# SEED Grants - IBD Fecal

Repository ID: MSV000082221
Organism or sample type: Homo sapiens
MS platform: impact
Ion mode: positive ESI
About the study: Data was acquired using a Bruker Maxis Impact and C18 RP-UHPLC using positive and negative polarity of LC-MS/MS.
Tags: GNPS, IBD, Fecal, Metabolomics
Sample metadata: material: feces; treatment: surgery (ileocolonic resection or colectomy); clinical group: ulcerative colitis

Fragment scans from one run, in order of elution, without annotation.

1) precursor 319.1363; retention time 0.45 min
136.0808 | 6
144.0997 | 6
157.1309 | 5
200.1272 | 5
319.1354 | 100

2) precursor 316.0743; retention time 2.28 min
108.0431 | 62
109.0502 | 15
132.0449 | 7
134.0477 | 11
135.0528 | 6
137.9994 | 12
140.0156 | 16
149.0335 | 6
150.0403 | 31
151.0569 | 4
152.0705 | 15
165.0111 | 44
166.0177 | 17
167.0252 | 100
168.0218 | 4
229.0407 | 9
257.0361 | 15
298.0655 | 32
299.0662 | 5
316.0754 | 92

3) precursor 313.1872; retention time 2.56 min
112.0384 | 10
120.0770 | 4
149.0621 | 6
157.0908 | 7
168.1149 | 5
178.0962 | 6
186.1247 | 4
193.0971 | 22
194.0996 | 7
211.1061 | 28
211.1380 | 5
212.1126 | 5
293.1492 | 14
311.1586 | 100
313.1865 | 23

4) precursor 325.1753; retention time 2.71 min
70.0615 | 1
84.0812 | 3
101.0586 | 3
112.0746 | 3
120.0814 | 2
124.0639 | 4
125.0692 | 4
126.0540 | 8
130.0832 | 5
155.1125 | 1
163.0809 | 2
181.0954 | 1
183.0578 | 1
189.1047 | 2
207.1112 | 19
208.1157 | 3
225.1226 | 29
226.1244 | 3
307.1647 | 9
308.1674 | 2
325.1756 | 100

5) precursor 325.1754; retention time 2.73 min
84.0782 | 12
101.0592 | 9
112.0740 | 12
126.0532 | 11
129.1040 | 5
163.0855 | 6
181.0947 | 12
182.0437 | 6
182.0983 | 7
207.1116 | 21
225.1230 | 27
226.1210 | 5
251.1173 | 15
252.1298 | 5
279.1129 | 5
307.1692 | 8
325.1759 | 100

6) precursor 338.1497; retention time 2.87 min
220.0992 | 1
221.1065 | 6
222.1104 | 1
248.0937 | 1
249.1001 | 1
265.0965 | 51
266.1039 | 64
267.1068 | 10
268.1107 | 1
293.0916 | 39
294.0947 | 7
295.0975 | 1
338.1497 | 100

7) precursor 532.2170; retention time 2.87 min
143.0303 | 1
231.0671 | 3
237.0919 | 2
265.0858 | 4
275.0565 | 2
275.0910 | 12
276.0931 | 2
293.0813 | 3
294.0889 | 1
297.1097 | 5
298.1157 | 1
325.1078 | 6
326.1137 | 1
342.1092 | 5
343.1152 | 1
351.0850 | 1
357.1317 | 2
383.1130 | 1
427.1358 | 2
458.1227 | 1
473.1440 | 100
474.1476 | 31
475.1498 | 5
532.2172 | 9

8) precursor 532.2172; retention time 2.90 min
143.0302 | 3
147.0646 | 1
187.1403 | 1
215.1377 | 2
219.0823 | 1
231.0607 | 3
237.0913 | 2
265.0848 | 4
266.0810 | 1
275.0536 | 2
275.0907 | 12
276.0874 | 3
293.0743 | 3
297.1108 | 5
298.1187 | 1
325.1058 | 5
342.1073 | 5
343.1119 | 2
357.1354 | 1
427.1369 | 2
458.1178 | 2
473.1440 | 100
474.1466 | 33
475.1473 | 8
532.2172 | 7

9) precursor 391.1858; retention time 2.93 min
120.0799 | 2
129.0992 | 2
136.0731 | 4
173.0680 | 7
245.1272 | 10
273.1240 | 60
274.1260 | 9
291.1317 | 9
292.1479 | 2
391.1872 | 100

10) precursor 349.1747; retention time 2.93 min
129.0991 | 5
149.0696 | 12
249.1229 | 86
250.1255 | 9
349.1755 | 100

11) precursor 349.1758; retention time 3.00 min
101.0598 | 5
149.0680 | 9
249.1229 | 43
349.1749 | 100

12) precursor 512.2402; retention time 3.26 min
70.0652 | 4
126.0902 | 10
136.0733 | 5
180.1053 | 5
258.0751 | 6
268.1198 | 8
313.1178 | 6
314.1246 | 9
315.1257 | 6
326.1273 | 4
327.1358 | 5
328.1344 | 5
341.1512 | 8
369.1450 | 5
372.1326 | 8
373.1385 | 12
387.1534 | 100
388.1563 | 29
389.1605 | 4
512.2415 | 14

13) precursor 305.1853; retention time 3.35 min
120.0791 | 2
121.0875 | 2
136.0767 | 3
138.0894 | 3
142.0648 | 2
144.0793 | 2
146.0560 | 2
164.0689 | 2
180.1013 | 27
181.1035 | 2
188.0706 | 2
261.1017 | 100
262.1052 | 14
263.1157 | 2

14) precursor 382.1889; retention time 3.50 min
120.0422 | 16
120.0795 | 45
183.0769 | 19
227.0548 | 24
245.0692 | 24
251.0738 | 16
263.0814 | 28
303.1428 | 18
305.1546 | 26
375.1932 | 21
379.6836 | 29
382.1916 | 100

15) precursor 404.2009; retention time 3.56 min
89.0590 | 6
126.0909 | 8
207.0539 | 8
233.0730 | 8
251.0811 | 7
287.0805 | 7
305.1551 | 7
347.1710 | 11
379.1763 | 8
391.1915 | 10
401.1784 | 8
401.6974 | 12
404.2010 | 100

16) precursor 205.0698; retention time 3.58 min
106.0632 | 62
107.0726 | 33
108.0786 | 32
122.0575 | 62
123.0615 | 5
136.0745 | 100
137.0796 | 5
190.0445 | 7

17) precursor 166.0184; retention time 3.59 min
80.0488 | 5
105.0431 | 8
107.0346 | 5
108.0427 | 9
111.0152 | 5
133.0391 | 9
134.0463 | 47
135.0538 | 6
137.0163 | 65
138.0014 | 7
138.0186 | 10
139.0097 | 6
166.0180 | 100

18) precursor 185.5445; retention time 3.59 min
80.0493 | 2
92.0480 | 2
94.0626 | 2
105.0438 | 1
106.0642 | 20
107.0712 | 15
108.0433 | 2
108.0791 | 9
122.0588 | 18
123.0621 | 2
124.9917 | 1
133.0389 | 4
134.0456 | 16
135.0499 | 2
136.0746 | 32
137.0152 | 24
137.0776 | 1
138.0230 | 6
139.0083 | 2
148.0093 | 1
165.0098 | 4
166.0182 | 100
167.0196 | 8
168.0146 | 3

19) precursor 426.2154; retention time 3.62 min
180.0996 | 26
183.0764 | 5
261.1310 | 5
287.1542 | 4
303.1666 | 7
391.1939 | 6
393.2188 | 5
419.2199 | 4
423.2041 | 8
423.7099 | 12
424.2142 | 5
426.2145 | 100

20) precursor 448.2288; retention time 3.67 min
133.0871 | 2
160.0637 | 2
166.0871 | 4
177.1098 | 2
180.1001 | 10
183.0782 | 2
229.1351 | 2
238.0967 | 2
251.0793 | 2
284.1446 | 2
285.1298 | 2
301.1508 | 3
302.1566 | 8
304.1275 | 2
320.1722 | 2
349.1822 | 3
361.1406 | 2
375.1977 | 2
391.1976 | 6
393.2116 | 6
419.2210 | 2
423.2159 | 3
423.7061 | 5
435.2160 | 5
445.2188 | 16
445.7225 | 13
446.2261 | 3
448.2286 | 100

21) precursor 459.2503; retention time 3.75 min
126.0906 | 7
138.0887 | 4
139.0495 | 4
157.0618 | 11
168.0991 | 6
180.1007 | 100
181.1038 | 10
185.1607 | 3
331.1673 | 6
336.1502 | 4
414.3018 | 7
415.3075 | 3

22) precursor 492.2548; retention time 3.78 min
120.0792 | 3
136.0766 | 3
168.0989 | 3
180.1018 | 11
206.0837 | 4
251.0759 | 3
351.1067 | 3
393.2056 | 3
394.3146 | 4
412.3278 | 6
413.3275 | 3
489.2441 | 10
489.7451 | 7
490.2497 | 5
492.2533 | 100

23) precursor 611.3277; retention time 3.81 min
89.0590 | 6
133.0864 | 3
177.1106 | 2
180.1016 | 4
217.1026 | 2
287.1447 | 1
305.1551 | 3
343.1719 | 1
344.1715 | 1
345.1800 | 10
346.1867 | 2
349.1810 | 5
393.2123 | 2
437.2332 | 4
470.2669 | 7
471.2625 | 3
481.2620 | 2
484.2441 | 2
486.2617 | 9
487.2628 | 3
526.2859 | 1
586.8098 | 1
608.3163 | 26
608.8205 | 17
609.3225 | 12
609.8183 | 3
611.3264 | 100

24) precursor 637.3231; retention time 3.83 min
271.1423 | 1
329.1506 | 1
343.1652 | 40
344.1723 | 100
345.1757 | 21
346.1770 | 3
468.2482 | 2
469.2567 | 20
470.2615 | 7
471.2650 | 1
510.2250 | 1
512.2386 | 15
513.2424 | 4
633.8394 | 7
634.3417 | 5
634.8431 | 1
637.3224 | 48

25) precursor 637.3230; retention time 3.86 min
89.0593 | 2
133.0853 | 5
177.1077 | 2
180.1018 | 2
285.1577 | 1
299.1721 | 1
329.1471 | 1
333.0591 | 2
343.1657 | 38
344.1727 | 100
345.1765 | 22
346.1779 | 2
396.2298 | 1
468.2435 | 2
469.2584 | 16
470.2596 | 7
471.2605 | 1
510.2232 | 3
511.2254 | 2
512.2386 | 11
513.2445 | 5
514.1967 | 1
633.8422 | 16
634.3392 | 14
634.8395 | 4
635.3293 | 2
637.3231 | 41

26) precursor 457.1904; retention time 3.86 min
108.0810 | 9
120.0787 | 6
122.0945 | 12
126.0916 | 14
130.0636 | 5
165.0122 | 6
166.0847 | 100
167.0909 | 22
168.1006 | 16
180.1019 | 17
253.1169 | 5
275.1732 | 14
291.1692 | 6
414.3005 | 12
457.1881 | 19

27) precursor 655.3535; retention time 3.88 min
87.0446 | 1
89.0581 | 4
99.0429 | 1
131.0724 | 1
133.0844 | 4
134.0870 | 1
137.0594 | 1
155.0672 | 1
175.0950 | 1
177.1140 | 2
180.1004 | 1
201.1155 | 1
243.1219 | 2
261.1318 | 1
305.1518 | 2
331.1731 | 1
349.1813 | 3
393.2093 | 2
437.2338 | 3
438.2346 | 2
481.2657 | 4
525.2884 | 2
630.3287 | 1
652.3417 | 25
652.8434 | 20
653.3446 | 10
653.8472 | 2
655.3513 | 100

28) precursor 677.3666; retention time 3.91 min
87.0420 | 1
89.0578 | 1
133.0845 | 4
155.0706 | 1
177.1111 | 1
180.1010 | 1
217.1011 | 1
239.1461 | 1
243.1220 | 1
261.1283 | 3
305.1549 | 1
349.1885 | 1
393.2083 | 2
419.2302 | 1
437.2357 | 2
481.2643 | 2
482.2719 | 1
507.2751 | 1
525.2870 | 2
547.2736 | 1
569.3094 | 1
652.3414 | 1
652.8464 | 1
674.3549 | 25
674.8575 | 15
675.3587 | 9
675.8561 | 3
677.3640 | 100

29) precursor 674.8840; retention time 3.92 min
89.0593 | 71
133.0844 | 100
134.0888 | 13
137.0597 | 17
155.0702 | 22
173.0759 | 16
177.1103 | 44
180.1007 | 28
217.1032 | 18
239.1461 | 14
261.1317 | 24
283.1743 | 12
287.1475 | 20
303.1678 | 15
305.1565 | 24
343.1644 | 19
349.1790 | 35
350.1855 | 17
375.2075 | 13
377.1396 | 15
393.2094 | 60
437.2365 | 31
481.2630 | 68
525.2922 | 39
569.3133 | 28
613.3398 | 11
652.3347 | 19

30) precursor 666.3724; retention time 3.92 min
89.0578 | 4
133.0845 | 9
137.0616 | 2
177.1136 | 6
180.1009 | 6
202.0826 | 5
205.0858 | 2
217.1031 | 4
261.1300 | 4
287.1454 | 5
305.1547 | 5
327.1690 | 4
331.1715 | 2
343.1629 | 100
344.1656 | 26
345.1711 | 3
349.1531 | 3
349.1859 | 4
377.1302 | 2
393.2092 | 6
437.2353 | 12
438.2374 | 2
481.2563 | 7
525.2889 | 5
526.2875 | 3
569.3262 | 4
591.2981 | 2
622.0356 | 2

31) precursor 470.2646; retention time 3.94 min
83.0847 | 2
126.0892 | 4
156.0755 | 1
166.0848 | 6
178.0851 | 1
180.1008 | 4
194.0799 | 1
271.1432 | 2
272.1508 | 3
285.1581 | 3
286.1621 | 1
303.1708 | 2
344.1730 | 7
345.1807 | 100
346.1841 | 21
347.1858 | 3
470.2649 | 57

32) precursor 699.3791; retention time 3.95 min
87.0438 | 1
89.0589 | 3
113.0584 | 1
133.0846 | 7
173.0745 | 1
177.1117 | 2
180.1029 | 1
217.1004 | 1
243.1239 | 1
261.1284 | 1
287.1501 | 1
303.1650 | 1
305.1572 | 1
349.1820 | 2
375.1990 | 1
393.2109 | 3
437.2344 | 3
438.2393 | 2
481.2635 | 4
482.2645 | 2
525.2896 | 2
526.2905 | 1
569.3114 | 2
613.3356 | 1
696.3684 | 26
696.8711 | 17
697.3707 | 9
699.3774 | 100

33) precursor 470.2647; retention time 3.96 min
83.0845 | 2
110.0697 | 2
126.0903 | 6
156.0760 | 2
166.0854 | 8
167.0876 | 1
178.0849 | 2
180.1012 | 5
194.0798 | 1
271.1445 | 2
272.1506 | 3
285.1576 | 5
286.1649 | 1
303.1711 | 2
327.1678 | 1
330.1577 | 1
344.1727 | 8
345.1806 | 100
346.1837 | 25
347.1861 | 3
468.3077 | 1
470.2646 | 46

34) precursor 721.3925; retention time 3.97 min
89.0586 | 3
133.0841 | 4
134.0883 | 1
137.0578 | 1
177.1109 | 3
180.1014 | 1
217.1042 | 1
221.1368 | 1
243.1189 | 1
261.1309 | 2
305.1602 | 2
331.1630 | 1
349.1839 | 1
375.2011 | 1
393.2117 | 3
437.2365 | 2
438.2342 | 1
481.2640 | 2
525.2876 | 2
569.3103 | 2
570.3198 | 1
613.3481 | 1
696.3619 | 1
718.3795 | 24
718.8823 | 16
719.3828 | 8
719.8838 | 3
721.3898 | 100

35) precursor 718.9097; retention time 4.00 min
87.0431 | 9
89.0600 | 60
131.0665 | 9
133.0847 | 100
137.0607 | 10
155.0681 | 38
175.0958 | 10
177.1087 | 33
180.1003 | 19
195.1207 | 11
199.0955 | 19
201.1122 | 11
221.1364 | 9
243.1185 | 11
287.1505 | 18
419.2271 | 11
437.2332 | 10
481.2636 | 15
525.2885 | 11
569.2987 | 10
698.3683 | 9

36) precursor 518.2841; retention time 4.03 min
126.0910 | 5
166.0842 | 22
180.1012 | 17
210.1113 | 7
251.0790 | 5
276.1237 | 6
302.1568 | 5
303.1693 | 5
305.1566 | 7
315.1718 | 6
349.1825 | 5
357.1806 | 10
358.1878 | 5
365.1484 | 6
375.1917 | 73
376.1950 | 15
377.1949 | 5
393.2117 | 9
437.2337 | 13
440.2538 | 5
481.2622 | 19
500.2778 | 100
501.2816 | 38
502.2825 | 12
514.2631 | 5
515.9367 | 44
516.2709 | 24
516.6017 | 21

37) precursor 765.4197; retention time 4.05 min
87.0417 | 4
89.0589 | 6
111.0441 | 3
131.0708 | 3
133.0843 | 24
137.0586 | 3
155.0718 | 3
177.1105 | 10
180.1009 | 4
195.1225 | 3
243.1236 | 2
305.1526 | 2
349.1776 | 4
393.2090 | 3
419.2217 | 3
437.2381 | 3
463.2571 | 3
481.2632 | 3
482.2647 | 2
525.2889 | 5
569.3197 | 3
613.3362 | 3
657.3687 | 2
762.4084 | 25
762.9074 | 16
763.4152 | 8
763.9141 | 5
765.4169 | 100

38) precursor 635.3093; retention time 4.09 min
180.1011 | 7
181.1026 | 6
343.1297 | 20
344.1335 | 5
510.2231 | 100
511.2251 | 32
512.2339 | 8
635.3057 | 28

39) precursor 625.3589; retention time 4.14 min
269.9364 | 1
289.9396 | 1
331.9537 | 2
344.1718 | 3
351.9616 | 1
393.9693 | 3
413.9764 | 2
415.9716 | 2
455.9869 | 3
457.9831 | 1
468.2497 | 7
469.2534 | 3
470.2635 | 1
475.9932 | 3
477.9879 | 5
540.0063 | 12
541.0090 | 2
558.0165 | 5
593.3329 | 6
594.3375 | 2
595.3442 | 1
622.0287 | 100
623.0318 | 24

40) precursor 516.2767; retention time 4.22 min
126.0954 | 4
168.1007 | 4
180.0993 | 13
396.3240 | 29
397.3268 | 11
516.2760 | 100

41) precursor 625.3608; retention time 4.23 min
289.9434 | 1
331.9539 | 2
344.1729 | 2
351.9594 | 2
393.9704 | 3
413.9757 | 2
415.9727 | 2
455.9856 | 3
468.2497 | 7
469.2520 | 2
475.9932 | 4
477.9889 | 5
540.0057 | 14
541.0093 | 2
558.0172 | 4
593.3347 | 5
594.3351 | 2
622.0289 | 100
623.0313 | 24

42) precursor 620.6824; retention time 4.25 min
269.9374 | 3
287.9465 | 4
289.9403 | 6
290.9278 | 3
291.9375 | 4
292.9220 | 3
309.9508 | 3
329.9582 | 4
331.9535 | 9
351.9601 | 7
353.9563 | 5
373.9641 | 3
393.9703 | 20
395.9639 | 3
413.9764 | 13
415.9721 | 14
416.9620 | 3
455.9876 | 20
457.9837 | 4
468.2502 | 7
475.9923 | 20
477.9887 | 38
478.9920 | 4
540.0056 | 100
541.0077 | 10
558.0146 | 35
559.0188 | 4
593.3332 | 4

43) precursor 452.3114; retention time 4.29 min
110.0698 | 44
128.0710 | 6
156.0758 | 26
157.0775 | 4
168.0999 | 6
180.1028 | 7
287.1360 | 4
406.3075 | 31
407.2998 | 7
408.3214 | 4
431.3343 | 47
432.3385 | 17
450.2899 | 4
452.3128 | 100

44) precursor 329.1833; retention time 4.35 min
148.0728 | 11
329.1831 | 100

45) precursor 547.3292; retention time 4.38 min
126.0895 | 3
180.1023 | 4
213.1378 | 2
225.1362 | 5
226.1394 | 1
239.1471 | 1
243.1492 | 1
255.1494 | 3
271.1435 | 10
272.1516 | 34
273.1561 | 6
283.1445 | 3
297.1595 | 42
298.1668 | 100
299.1707 | 24
300.1721 | 3
329.1865 | 1
405.2169 | 2
406.2138 | 1
420.2285 | 4
421.2348 | 3
422.2442 | 78
423.2478 | 28
424.2526 | 7
545.3121 | 4
547.3278 | 60

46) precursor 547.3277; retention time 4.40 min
126.0903 | 5
180.0996 | 5
225.1379 | 6
239.1565 | 3
243.1453 | 2
255.1512 | 3
271.1415 | 8
272.1516 | 34
273.1513 | 4
297.1599 | 28
298.1667 | 100
299.1715 | 25
300.1705 | 3
303.1694 | 2
420.2309 | 6
421.2322 | 4
422.2442 | 65
423.2487 | 26
424.2523 | 6
545.3195 | 5
547.3297 | 53

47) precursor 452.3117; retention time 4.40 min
110.0700 | 30
112.0895 | 4
156.0743 | 19
180.0984 | 6
337.2103 | 6
406.3087 | 30
407.3101 | 8
408.3296 | 6
431.3376 | 12
432.3411 | 6
450.2973 | 4
452.3129 | 100

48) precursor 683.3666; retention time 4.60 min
126.0889 | 9
176.1069 | 4
180.1003 | 6
194.1167 | 26
195.1189 | 4
204.1006 | 27
205.0998 | 3
220.0951 | 4
266.1018 | 100
267.1052 | 17
293.1831 | 5
303.1699 | 33
304.1741 | 9
319.2016 | 16
320.1984 | 5
329.1852 | 8
391.1848 | 11
470.2651 | 4
595.3555 | 4
681.3470 | 3

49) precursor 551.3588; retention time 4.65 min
126.0906 | 2
166.0862 | 2
180.1035 | 3
299.1743 | 8
300.1824 | 17
301.1908 | 49
302.1946 | 10
303.1924 | 2
424.2603 | 2
425.2697 | 2
426.2752 | 100
427.2773 | 28
428.2819 | 4
549.2969 | 1
549.3458 | 6
551.3598 | 63

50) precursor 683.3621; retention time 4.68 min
126.0930 | 8
168.1002 | 5
176.1051 | 4
180.1020 | 11
194.1169 | 29
195.1216 | 4
204.1008 | 13
220.0968 | 10
266.1015 | 100
267.1075 | 10
293.1845 | 11
303.1692 | 29
304.1753 | 4
319.2009 | 23
320.1971 | 7
329.1931 | 5
391.1848 | 17
681.2806 | 4

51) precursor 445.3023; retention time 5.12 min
137.0709 | 7
147.1171 | 6
163.0781 | 5
202.0820 | 8
315.1704 | 12
428.2841 | 5
445.3039 | 100
